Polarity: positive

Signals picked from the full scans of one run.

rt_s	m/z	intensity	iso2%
769	293.902	1.0e1	-
769	181.931	8.1e0	-
769	109.979	6.1e0	-
769	109.518	5.1e0	-
770	147.946	1.8e1	-
770	102.514	1.6e1	-
770	111.527	1.2e1	-
770	185.936	9.1e0	-
770	133.937	6.3e0	-
771	185.940	1.4e1	-
771	108.523	1.2e1	-
771	186.941	8.1e0	-
771	149.036	7.1e0	-
771	468.415	6.1e0	-
771	100.327	5.1e0	-
773	119.961	1.2e1	-
773	181.941	1.1e1	-
774	135.981	1.8e1	-
774	143.002	1.6e1	-
774	498.441	5.1e0	-
774	188.988	4.1e0	-
775	187.932	1.6e1	-
775	153.136	1.4e1	-
775	313.934	1.2e1	-
777	306.913	4.1e0	-
778	141.996	1.6e1	-
778	291.903	1.3e1	-
779	245.900	1.6e1	-
779	313.926	6.1e0	-
780	118.969	7.1e0	-
780	183.930	4.1e0	-
781	250.877	1.4e1	-
781	119.964	1.3e1	-
781	161.980	6.1e0	-
781	392.308	5.1e0	-
782	338.361	5.1e0	-
785	139.997	3.2e1	-
785	103.968	1.2e1	-
785	157.000	1.0e1	-
786	102.137	8.1e0	-
